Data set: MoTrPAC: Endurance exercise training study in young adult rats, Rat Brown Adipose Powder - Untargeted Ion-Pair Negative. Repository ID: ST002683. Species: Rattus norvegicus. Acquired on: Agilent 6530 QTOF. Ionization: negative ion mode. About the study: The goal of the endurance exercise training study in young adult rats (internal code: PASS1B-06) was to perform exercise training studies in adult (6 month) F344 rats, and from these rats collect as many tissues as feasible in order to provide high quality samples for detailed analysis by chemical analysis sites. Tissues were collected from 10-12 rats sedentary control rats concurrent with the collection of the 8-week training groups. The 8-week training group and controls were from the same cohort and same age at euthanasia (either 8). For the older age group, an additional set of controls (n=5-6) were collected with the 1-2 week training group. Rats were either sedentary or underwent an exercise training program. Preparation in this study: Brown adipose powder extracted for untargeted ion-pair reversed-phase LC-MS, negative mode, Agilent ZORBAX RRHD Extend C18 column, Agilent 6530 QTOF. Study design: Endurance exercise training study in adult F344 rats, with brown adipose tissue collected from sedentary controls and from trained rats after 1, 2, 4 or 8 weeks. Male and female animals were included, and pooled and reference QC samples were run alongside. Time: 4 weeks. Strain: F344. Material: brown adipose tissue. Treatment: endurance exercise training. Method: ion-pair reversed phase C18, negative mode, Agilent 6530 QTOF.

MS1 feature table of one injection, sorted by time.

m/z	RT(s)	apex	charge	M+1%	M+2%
347.017	223	2.8e3	-	-	-
349.019	224	8.7e3	1	25	-
132.924	224	7.5e3	-	-	-
115.921	224	5.3e3	-	-	-
184.972	224	4.8e3	-	-	-
366.999	224	3.2e3	-	-	-
500.082	224	2.8e3	1	37	-
534.021	224	2.1e3	-	-	-
215.961	225	8.2e3	-	-	-
201.981	225	4.7e3	-	-	-
102.057	225	4.0e3	-	-	-
516.047	225	3.6e3	-	-	-
227.961	225	3.2e3	-	-	-
478.100	225	2.2e3	-	-	-
100.934	226	3.2e3	-	-	-
982.997	227	1.0e4	1	17	-
346.011	227	8.2e3	-	-	-
515.046	227	6.0e3	-	-	-
1055.894	227	4.6e3	-	-	-
351.016	227	4.3e3	-	-	-
1035.936	227	3.9e3	-	-	-
1155.978	227	3.3e3	-	-	-
128.036	227	2.6e3	-	-	-
371.000	228	4.9e3	-	-	-
540.035	228	3.1e3	-	-	-
537.027	228	3.1e3	-	-	-
214.989	228	2.6e3	-	-	-
706.062	228	2.4e3	-	-	-
700.045	228	2.3e3	1	59	-
414.127	229	5.6e3	1	27	-
258.980	229	3.1e3	1	24	-
436.108	230	3.2e3	1	24	-
244.014	230	3.1e3	-	-	-
443.033	231	2.5e3	-	-	-
408.018	231	2.4e3	-	-	-
326.018	231	2.2e3	-	-	-
425.063	232	2.5e3	-	-	-
134.895	232	2.3e3	-	-	-
349.077	233	3.2e3	-	-	-
59.015	237	2.9e3	-	-	-
232.976	237	2.5e3	-	-	-
398.982	239	7.1e3	1	20	-
422.997	239	4.8e3	-	-	-
463.012	239	4.2e3	-	-	-
368.923	239	3.2e3	-	-	-
532.924	239	2.6e3	-	-	-
440.969	239	2.3e3	-	-	-
498.983	240	4.3e3	-	-	-
505.000	240	3.6e3	-	-	-
118.926	240	3.0e3	-	-	-
476.964	240	3.0e3	-	-	-
394.961	240	2.7e3	-	-	-
455.994	240	2.7e3	-	-	-
497.981	240	2.5e3	-	-	-
494.937	240	2.4e3	-	-	-
251.975	240	2.4e3	-	-	-
552.889	240	2.3e3	-	-	-
450.924	240	2.3e3	-	-	-
374.993	241	6.4e3	-	-	-
392.965	241	6.0e3	-	-	-
474.968	241	5.7e3	-	-	-
130.944	241	5.1e3	-	-	-
340.994	241	3.6e3	-	-	-
491.964	241	2.2e3	-	-	-
431.942	241	2.2e3	-	-	-
516.955	242	4.9e3	1	38	-
232.870	242	4.2e3	-	-	-
435.966	242	3.7e3	-	-	-
574.948	242	3.6e3	-	-	-
580.986	242	2.6e3	-	-	-
558.963	242	2.4e3	-	-	-
141.017	243	9.1e3	-	-	-
447.921	243	4.5e3	-	-	-
616.927	243	2.2e3	-	-	-
216.854	244	5.7e3	-	-	-
480.985	244	5.1e3	-	-	-
456.996	244	4.4e3	-	-	-
353.963	244	2.9e3	-	-	-
610.908	244	2.2e3	-	-	-
598.958	245	3.0e3	-	-	-
334.977	245	2.5e3	-	-	-
510.935	245	2.5e3	-	-	-
234.865	245	2.2e3	-	-	-
434.951	246	4.7e3	-	-	-
299.006	247	9.4e3	1	14	-
534.924	247	2.5e3	-	-	-
605.912	247	2.3e3	-	-	-
314.873	247	2.2e3	-	-	-
416.979	248	3.4e3	-	-	-
492.945	248	3.3e3	-	-	-
318.975	248	2.9e3	-	-	-
538.999	248	2.5e3	-	-	-
236.972	249	8.2e3	1	16	-
410.939	249	3.4e3	-	-	-
518.955	249	2.5e3	-	-	-
296.900	249	2.4e3	-	-	-
390.860	249	2.3e3	-	-	-
381.009	250	6.4e3	1	18	-
316.979	250	6.2e3	-	-	-
267.935	250	6.2e3	-	-	-
511.952	250	4.1e3	-	-	-
576.939	250	2.9e3	-	-	-
611.925	250	2.8e3	-	-	-
638.972	250	2.2e3	-	-	-
556.971	251	5.3e3	1	30	-
529.924	251	4.9e3	-	-	-
531.921	251	2.6e3	-	-	-
687.910	251	2.3e3	-	-	-
352.948	251	2.3e3	-	-	-
656.951	251	2.1e3	-	-	-
429.950	252	5.5e3	-	-	-
400.980	252	2.8e3	-	-	-
482.982	252	2.8e3	-	-	-
593.952	252	2.6e3	-	-	-
347.947	253	4.6e3	-	-	-
592.939	253	2.4e3	-	-	-
449.917	253	2.4e3	-	-	-
573.967	253	2.2e3	-	-	-
349.939	254	2.2e3	-	-	-
124.008	255	2.5e3	-	-	-
282.084	256	4.1e3	-	-	-
199.851	256	3.1e3	-	-	-
229.998	257	5.1e3	-	-	-
132.031	258	8.5e3	-	-	-
231.956	258	5.4e3	-	-	-
115.921	258	2.7e3	-	-	-
318.982	258	2.3e3	-	-	-
309.032	258	2.2e3	-	-	-
304.984	258	2.1e3	-	-	-
287.050	259	7.3e3	-	-	-
317.980	259	4.7e3	-	-	-
386.987	259	3.3e3	1	42	-
200.973	259	3.2e3	-	-	-
244.963	259	2.6e3	-	-	-
247.973	259	2.4e3	-	-	-
473.000	259	2.2e3	-	-	-
442.069	259	2.1e3	-	-	-
303.015	260	4.4e3	-	-	-
436.053	260	3.7e3	-	-	-
320.987	260	2.8e3	-	-	-
282.942	262	2.5e3	-	-	-
335.050	264	5.8e3	1	17	-
342.983	264	3.7e3	-	-	-
300.953	264	2.4e3	-	-	-
166.012	268	2.3e3	-	-	-
365.136	269	4.3e3	-	-	-
494.936	269	2.2e3	-	-	-
476.964	270	2.6e3	-	-	-
616.929	270	2.2e3	-	-	-
381.009	271	5.1e3	-	-	-
392.965	272	5.0e3	-	-	-
431.941	272	2.2e3	-	-	-
349.939	272	2.2e3	-	-	-
556.971	273	3.6e3	-	-	-
394.963	273	2.9e3	-	-	-
474.968	274	5.0e3	-	-	-
423.000	274	3.1e3	-	-	-
416.980	274	2.5e3	-	-	-
431.943	274	2.3e3	-	-	-
374.992	275	5.9e3	1	17	-
429.949	275	4.9e3	-	-	-
511.951	275	4.4e3	-	-	-
480.985	275	4.3e3	-	-	-
611.924	275	3.0e3	-	-	-
498.983	275	2.8e3	-	-	-
413.984	275	2.6e3	-	-	-
510.935	275	2.2e3	-	-	-
576.939	275	2.2e3	-	-	-
296.900	275	2.1e3	-	-	-
538.997	275	2.1e3	-	-	-
299.006	276	7.1e3	-	-	-
232.870	276	4.1e3	-	-	-
463.012	276	3.5e3	-	-	-
516.955	276	3.3e3	-	-	-
456.996	276	2.9e3	-	-	-
449.917	276	2.8e3	-	-	-
400.978	276	2.7e3	-	-	-
574.950	276	2.7e3	-	-	-
486.067	280	2.7e3	-	-	-
246.075	281	8.4e3	-	-	-
404.064	281	7.0e3	1	22	-
422.037	281	5.0e3	-	-	-
427.119	281	5.0e3	-	-	-
173.102	281	4.0e3	-	-	-
504.041	281	4.0e3	-	-	-
419.030	281	3.9e3	-	-	-
360.163	281	3.6e3	-	-	-
500.005	281	3.6e3	-	-	-
103.921	281	3.2e3	-	-	-
394.950	281	2.8e3	-	-	-
255.106	281	2.6e3	-	-	-
328.079	281	2.5e3	-	-	-
634.979	281	2.4e3	-	-	-
346.057	281	2.1e3	-	-	-
322.061	282	9.3e3	1	22	-
351.133	282	6.5e3	1	23	-
340.034	282	6.0e3	1	27	36
442.084	282	5.8e3	-	-	-
445.092	282	3.6e3	-	-	-
509.122	282	3.6e3	-	-	-
372.993	282	3.4e3	-	-	-
337.928	282	3.2e3	-	-	-
173.962	282	3.2e3	-	-	-
580.024	282	3.0e3	-	-	-
498.021	282	2.8e3	-	-	-
331.091	282	2.8e3	-	-	-
524.086	282	2.7e3	-	-	-
501.029	282	2.7e3	1	46	-
451.114	282	2.6e3	-	-	-
527.095	282	2.4e3	-	-	-
480.049	282	2.4e3	-	-	-
433.135	282	2.4e3	-	-	-
454.998	282	2.4e3	-	-	-
436.150	282	2.2e3	-	-	-
337.027	283	7.4e3	1	29	-
476.957	283	2.6e3	-	-	-
419.930	283	2.4e3	-	-	-
124.008	283	2.3e3	-	-	-
280.013	283	2.1e3	-	-	-
476.966	287	2.3e3	-	-	-
199.851	289	2.5e3	-	-	-
511.952	290	3.5e3	-	-	-
529.925	291	4.9e3	-	-	-
492.944	291	2.2e3	-	-	-
141.017	292	9.2e3	-	-	-
218.007	292	2.1e3	-	-	-
368.923	293	2.8e3	-	-	-
318.976	293	2.1e3	-	-	-
434.952	294	3.1e3	-	-	-
412.934	294	2.9e3	-	-	-
347.946	295	5.2e3	-	-	-
209.963	295	2.2e3	-	-	-
383.114	296	4.1e3	-	-	-
289.883	296	2.7e3	-	-	-
627.017	296	2.7e3	-	-	-
352.948	296	2.1e3	-	-	-
334.977	296	2.1e3	-	-	-
657.943	296	2.1e3	-	-	-
569.103	297	1.0e4	1	25	-
997.189	297	2.4e3	-	-	-
484.905	297	2.2e3	-	-	-
975.207	298	4.8e3	1	39	-
603.041	298	3.6e3	1	33	-
365.919	299	8.9e3	-	-	-
645.089	299	4.8e3	-	-	-
660.054	299	3.2e3	-	-	-
331.981	299	2.5e3	-	-	-
447.922	300	5.6e3	-	-	-
687.910	300	2.4e3	-	-	-
410.939	301	3.1e3	-	-	-
523.908	302	2.1e3	-	-	-
118.925	303	4.4e3	-	-	-
598.959	303	2.4e3	-	-	-
573.966	303	2.1e3	-	-	-
159.940	304	3.3e3	-	-	-
398.982	305	5.0e3	-	-	-
292.992	305	2.6e3	-	-	-
480.882	305	2.5e3	-	-	-
531.979	305	2.4e3	-	-	-
494.937	307	2.3e3	-	-	-
340.995	309	2.7e3	-	-	-
545.028	309	2.1e3	-	-	-
447.061	310	6.2e3	1	48	-
525.005	311	6.3e3	1	44	32
546.985	311	2.4e3	-	-	-
517.142	311	2.3e3	-	-	-
477.990	311	2.2e3	-	-	-
463.024	312	4.9e3	1	24	-
605.910	313	3.1e3	-	-	-
531.921	313	2.6e3	-	-	-
318.974	316	2.4e3	-	-	-
367.915	318	4.2e3	-	-	-
891.115	318	3.9e3	-	-	-
415.980	318	2.7e3	-	-	-
579.969	318	2.2e3	-	-	-
217.855	318	2.1e3	-	-	-
467.035	319	8.4e3	1	18	-
544.980	319	7.2e3	1	30	-
267.935	319	7.1e3	1	17	-
543.021	319	4.9e3	-	-	-
353.963	319	3.6e3	-	-	-
549.039	319	3.0e3	-	-	-
557.985	319	3.0e3	-	-	-
560.992	319	2.8e3	-	-	-
566.959	319	2.2e3	-	-	-
251.974	320	4.3e3	-	-	-
573.967	320	2.8e3	-	-	-
679.194	321	5.1e3	-	-	-
574.947	321	2.2e3	-	-	-
497.983	321	2.1e3	-	-	-
449.921	322	2.8e3	-	-	-
491.964	322	2.6e3	-	-	-
463.014	322	2.2e3	-	-	-
363.922	323	2.3e3	-	-	-
415.063	324	5.0e3	-	-	-
472.981	325	2.3e3	-	-	-
247.963	326	4.2e3	-	-	-
293.047	326	3.3e3	-	-	-
332.976	326	2.7e3	-	-	-
329.967	326	2.3e3	-	-	-
345.959	326	2.1e3	-	-	-
293.018	327	4.9e3	-	-	-
250.973	327	3.2e3	-	-	-
423.926	327	2.4e3	-	-	-
241.012	328	6.1e3	-	-	-
375.021	328	3.9e3	-	-	-
405.950	328	2.2e3	-	-	-
134.895	329	2.3e3	-	-	-
411.968	329	2.3e3	-	-	-
400.979	329	2.1e3	-	-	-
455.995	330	4.0e3	-	-	-
462.926	330	3.1e3	1	40	-
366.923	330	2.1e3	-	-	-
189.957	331	5.0e3	-	-	-
447.926	331	4.2e3	-	-	-
409.961	331	2.1e3	-	-	-
249.978	332	8.9e3	-	-	-
422.932	333	4.6e3	-	-	-
453.010	333	4.4e3	-	-	-
412.956	333	3.5e3	-	-	-
504.935	333	3.2e3	-	-	-
437.045	333	3.1e3	-	-	-
543.960	333	2.8e3	-	-	-
407.953	333	2.6e3	-	-	-
503.942	333	2.5e3	-	-	-
599.996	334	9.9e3	-	-	-
445.993	334	9.2e3	-	-	-
388.980	334	8.5e3	1	17	-
371.007	334	6.0e3	-	-	-
467.974	334	4.9e3	1	34	-
385.972	334	4.7e3	-	-	-
403.982	334	4.7e3	-	-	-
621.978	334	4.4e3	1	32	-
645.051	334	4.3e3	-	-	-
603.004	334	3.4e3	-	-	-
668.990	334	3.1e3	-	-	-
481.959	334	2.7e3	-	-	-
651.068	334	2.6e3	-	-	-
355.962	334	2.5e3	-	-	-
561.934	334	2.5e3	1	53	-
667.035	334	2.3e3	-	-	-
443.893	334	2.3e3	-	-	-
442.073	335	7.3e3	-	-	-
102.976	335	6.1e3	-	-	-
258.979	335	5.9e3	-	-	-
318.999	335	5.4e3	-	-	-
747.048	335	5.2e3	-	-	-
494.986	335	4.1e3	-	-	-
386.980	335	3.4e3	-	-	-
474.007	335	3.3e3	-	-	-
769.030	335	2.7e3	-	-	-
458.039	335	2.5e3	-	-	-
1043.077	335	2.2e3	-	-	-
214.989	336	7.0e3	-	-	-
103.921	336	3.6e3	-	-	-
346.010	336	3.5e3	-	-	-
340.985	336	2.4e3	-	-	-
362.292	337	5.0e3	-	-	-
433.178	337	4.0e3	-	-	-
485.031	337	3.6e3	-	-	-
517.967	337	2.4e3	-	-	-
146.046	338	5.2e3	-	-	-
232.976	338	5.0e3	-	-	-
201.958	338	2.7e3	-	-	-
258.865	338	2.7e3	-	-	-
536.925	338	2.6e3	-	-	-
390.983	339	6.4e3	-	-	-
303.953	340	1.0e4	1	17	-
363.974	340	7.4e3	1	19	-
135.030	340	6.2e3	-	-	-
317.969	340	3.9e3	1	32	-
288.950	340	3.8e3	-	-	-
202.929	340	3.6e3	-	-	-
479.913	340	2.8e3	-	-	-
352.980	340	2.7e3	-	-	-
575.940	340	2.5e3	-	-	-
463.935	340	2.3e3	-	-	-
417.948	341	9.3e3	1	22	-
449.974	341	8.3e3	-	-	-
402.946	341	4.5e3	-	-	-
175.025	341	4.1e3	-	-	-
342.924	341	3.4e3	-	-	-
424.928	341	3.3e3	-	-	-
413.001	341	3.1e3	-	-	-
270.978	341	2.9e3	-	-	-
521.961	341	2.8e3	-	-	-
189.005	341	2.6e3	-	-	-
509.965	341	2.4e3	-	-	-
427.964	341	2.3e3	-	-	-
112.988	342	9.8e3	-	-	-
132.924	342	8.1e3	-	-	-
595.939	342	6.7e3	-	-	-
399.940	342	5.8e3	-	-	-
369.009	342	5.7e3	-	-	-
689.018	342	5.4e3	1	61	-
308.988	342	4.7e3	-	-	-
384.974	342	4.0e3	-	-	-
499.953	342	3.9e3	1	30	-
111.010	342	3.8e3	-	-	-
312.095	342	3.5e3	-	-	-
